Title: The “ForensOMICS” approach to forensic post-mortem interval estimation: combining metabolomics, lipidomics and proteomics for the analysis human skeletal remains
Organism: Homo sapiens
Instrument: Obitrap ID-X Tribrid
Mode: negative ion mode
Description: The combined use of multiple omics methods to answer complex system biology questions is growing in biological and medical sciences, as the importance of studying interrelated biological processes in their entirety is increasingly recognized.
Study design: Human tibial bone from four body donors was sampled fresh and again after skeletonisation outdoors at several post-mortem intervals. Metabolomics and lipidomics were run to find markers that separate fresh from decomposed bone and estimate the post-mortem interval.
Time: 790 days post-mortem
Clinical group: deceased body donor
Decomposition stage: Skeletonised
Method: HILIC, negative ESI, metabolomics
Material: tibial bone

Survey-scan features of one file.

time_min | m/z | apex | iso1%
0.23 | 377.243 | 2.5e4 | -
0.43 | 595.856 | 2.5e4 | -
0.84 | 726.384 | 4.5e4 | -
0.86 | 678.813 | 2.4e4 | -
0.95 | 692.852 | 2.7e4 | -
1.00 | 377.243 | 2.6e4 | -
1.03 | 668.795 | 2.4e4 | -
1.04 | 368.888 | 3.0e4 | -
1.21 | 488.892 | 3.0e4 | -
1.37 | 447.254 | 2.9e4 | -
1.42 | 354.029 | 3.3e4 | -
1.43 | 708.524 | 2.8e4 | -
1.43 | 366.086 | 2.8e4 | -
1.44 | 494.150 | 2.7e4 | -
1.44 | 688.389 | 2.4e4 | -
1.45 | 406.268 | 5.9e4 | -
1.45 | 421.278 | 5.4e4 | 23
1.45 | 625.448 | 4.4e4 | -
1.46 | 618.351 | 4.6e4 | -
1.46 | 572.341 | 4.4e4 | 39
1.46 | 469.127 | 3.7e4 | -
1.46 | 359.261 | 2.9e4 | -
1.46 | 586.358 | 2.8e4 | -
1.46 | 571.335 | 2.4e4 | -
1.47 | 512.175 | 3.2e4 | 45
1.48 | 405.302 | 1.1e5 | 28
1.48 | 730.436 | 6.2e4 | 51
1.48 | 527.288 | 5.9e4 | 37
1.48 | 641.374 | 4.7e4 | -
1.48 | 763.573 | 4.2e4 | 65
1.48 | 422.111 | 4.1e4 | -
1.48 | 805.620 | 3.6e4 | 60
1.48 | 683.420 | 3.2e4 | 53
1.48 | 367.085 | 2.6e4 | -
1.48 | 463.325 | 2.5e4 | -
1.49 | 569.334 | 1.2e5 | 45
1.49 | 617.352 | 1.0e5 | -
1.49 | 511.174 | 9.6e4 | -
1.49 | 380.271 | 7.0e4 | -
1.49 | 420.321 | 5.9e4 | -
1.49 | 600.373 | 5.7e4 | 53
1.49 | 451.308 | 5.6e4 | 35
1.49 | 397.087 | 4.2e4 | -
1.49 | 375.256 | 3.7e4 | -
1.49 | 536.197 | 3.6e4 | -
1.49 | 546.312 | 2.9e4 | 44
1.49 | 772.483 | 2.4e4 | -
1.49 | 439.352 | 2.4e4 | -
1.50 | 642.376 | 3.2e4 | -
1.52 | 675.387 | 6.1e4 | -
1.52 | 648.368 | 6.1e4 | -
1.52 | 438.287 | 5.7e4 | -
1.52 | 482.331 | 5.6e4 | -
1.52 | 561.301 | 5.5e4 | 41
1.52 | 633.340 | 4.5e4 | -
1.52 | 1076.997 | 3.0e4 | -
1.52 | 1126.016 | 2.8e4 | -
1.52 | 980.446 | 2.6e4 | -
1.53 | 487.305 | 1.1e5 | -
1.53 | 439.282 | 7.2e4 | -
1.53 | 448.259 | 5.1e4 | -
1.53 | 534.282 | 4.4e4 | -
1.53 | 490.098 | 3.9e4 | -
1.53 | 1055.986 | 3.7e4 | -
1.53 | 681.506 | 3.2e4 | -
1.54 | 1068.480 | 3.3e4 | -
1.54 | 548.233 | 3.0e4 | -
1.54 | 1087.504 | 2.8e4 | -
1.54 | 941.437 | 2.5e4 | -
1.55 | 1070.496 | 5.2e4 | -
1.55 | 831.560 | 4.1e4 | -
1.55 | 966.465 | 4.0e4 | -
1.55 | 1182.545 | 4.0e4 | -
1.55 | 441.279 | 3.7e4 | -
1.55 | 537.266 | 3.6e4 | -
1.55 | 974.969 | 2.7e4 | -
1.56 | 407.167 | 7.8e4 | -
1.56 | 483.326 | 5.8e4 | -
1.56 | 1166.544 | 5.7e4 | -
1.56 | 1013.482 | 3.9e4 | -
1.56 | 755.337 | 2.8e4 | -
1.57 | 784.361 | 8.5e4 | -
1.57 | 375.087 | 7.7e4 | -
1.57 | 355.111 | 7.4e4 | -
1.57 | 1152.528 | 6.3e4 | -
1.57 | 393.017 | 5.5e4 | -
1.57 | 1085.489 | 5.0e4 | 96
1.57 | 756.378 | 4.4e4 | -
1.57 | 1028.474 | 4.4e4 | -
1.57 | 1084.491 | 4.2e4 | -
1.57 | 527.190 | 3.5e4 | -
1.57 | 488.308 | 3.4e4 | -
1.57 | 470.260 | 2.8e4 | -
1.57 | 1032.981 | 2.8e4 | -
1.58 | 925.441 | 1.2e5 | -
1.58 | 364.966 | 1.1e5 | -
1.58 | 370.074 | 1.0e5 | -
1.58 | 411.268 | 7.8e4 | -
1.58 | 944.445 | 7.3e4 | -
1.58 | 370.993 | 6.5e4 | -
1.58 | 981.457 | 6.2e4 | -
1.58 | 595.276 | 5.6e4 | -
1.58 | 759.521 | 5.2e4 | -
1.58 | 624.334 | 4.4e4 | -
1.58 | 1102.517 | 4.2e4 | -
1.58 | 854.410 | 3.9e4 | -
1.58 | 663.343 | 3.8e4 | -
1.59 | 1069.492 | 1.1e5 | -
1.59 | 885.407 | 7.4e4 | -
1.59 | 902.434 | 6.8e4 | -
1.59 | 996.474 | 6.7e4 | 66
1.59 | 1111.508 | 6.5e4 | -
1.59 | 473.290 | 5.8e4 | -
1.59 | 1060.490 | 5.7e4 | -
1.59 | 1075.503 | 5.4e4 | -
1.59 | 1115.518 | 5.4e4 | -
1.59 | 1154.543 | 4.9e4 | -
1.59 | 640.329 | 4.3e4 | -
1.59 | 638.323 | 3.7e4 | -
1.59 | 862.408 | 3.5e4 | -
1.59 | 1157.545 | 3.1e4 | -
1.60 | 490.287 | 1.2e5 | -
1.60 | 579.161 | 7.7e4 | 41
1.60 | 1080.509 | 6.3e4 | -
1.60 | 1057.495 | 6.0e4 | -
1.60 | 729.355 | 4.6e4 | -
1.60 | 798.380 | 4.6e4 | -
1.60 | 594.323 | 4.5e4 | -
1.60 | 932.451 | 4.3e4 | -
1.60 | 622.318 | 4.0e4 | -
1.60 | 440.959 | 3.7e4 | -
1.61 | 645.245 | 1.2e5 | -
1.61 | 446.203 | 4.0e4 | -
1.62 | 606.323 | 1.2e5 | -
1.62 | 753.356 | 8.0e4 | -
1.62 | 807.401 | 7.5e4 | -
1.62 | 920.443 | 7.1e4 | -
1.62 | 898.413 | 6.6e4 | -
1.62 | 891.425 | 4.2e4 | -
1.63 | 604.221 | 1.3e5 | -
1.63 | 606.287 | 1.1e5 | -
1.63 | 683.334 | 1.1e5 | -
1.63 | 616.350 | 1.1e5 | -
1.63 | 614.292 | 1.1e5 | -
1.63 | 720.367 | 1.1e5 | -
1.63 | 517.240 | 1.0e5 | -
1.63 | 681.320 | 1.0e5 | -
1.63 | 823.393 | 9.7e4 | -
1.63 | 709.312 | 9.6e4 | -
1.63 | 665.290 | 9.6e4 | -
1.63 | 532.229 | 9.6e4 | -
1.63 | 771.365 | 9.4e4 | 66
1.63 | 722.346 | 9.1e4 | -
1.63 | 665.325 | 9.0e4 | -
1.63 | 610.244 | 8.9e4 | -
1.63 | 710.347 | 8.9e4 | -
1.63 | 622.281 | 8.7e4 | -
1.63 | 420.990 | 8.2e4 | -
1.63 | 555.313 | 7.9e4 | -
1.63 | 754.371 | 7.3e4 | -
1.63 | 725.311 | 5.2e4 | -
1.63 | 714.338 | 4.5e4 | -
1.64 | 524.245 | 1.2e5 | -
1.64 | 637.326 | 1.2e5 | -
1.64 | 510.179 | 1.1e5 | -
1.64 | 677.324 | 1.1e5 | -
1.64 | 786.377 | 1.1e5 | -
1.64 | 637.293 | 1.1e5 | -
1.64 | 694.350 | 9.6e4 | -
1.64 | 707.336 | 9.2e4 | -
1.64 | 584.267 | 9.1e4 | -
1.64 | 609.258 | 9.1e4 | -
1.64 | 583.344 | 8.6e4 | -
1.64 | 582.251 | 8.5e4 | -
1.64 | 726.342 | 8.1e4 | -
1.64 | 640.292 | 8.0e4 | -
1.64 | 498.181 | 7.1e4 | -
1.64 | 385.132 | 7.1e4 | -
1.64 | 475.205 | 7.1e4 | -
1.64 | 582.323 | 7.0e4 | -
1.64 | 692.339 | 6.9e4 | -
1.64 | 679.376 | 6.1e4 | -
1.64 | 482.148 | 5.8e4 | -
1.65 | 722.382 | 1.3e5 | -
1.65 | 540.277 | 1.2e5 | -
1.65 | 711.365 | 1.2e5 | 62
1.65 | 482.185 | 1.2e5 | -
1.65 | 550.249 | 1.1e5 | -
1.65 | 621.298 | 1.1e5 | -
1.65 | 441.209 | 1.1e5 | -
1.65 | 724.362 | 1.0e5 | -
1.65 | 564.276 | 9.8e4 | -
1.65 | 511.214 | 9.7e4 | -
1.65 | 581.255 | 9.4e4 | -
1.65 | 793.381 | 9.1e4 | -
1.65 | 493.357 | 9.0e4 | -
1.65 | 734.346 | 9.0e4 | -
1.65 | 440.177 | 9.0e4 | -
1.65 | 544.274 | 8.9e4 | -
1.65 | 657.317 | 8.6e4 | -
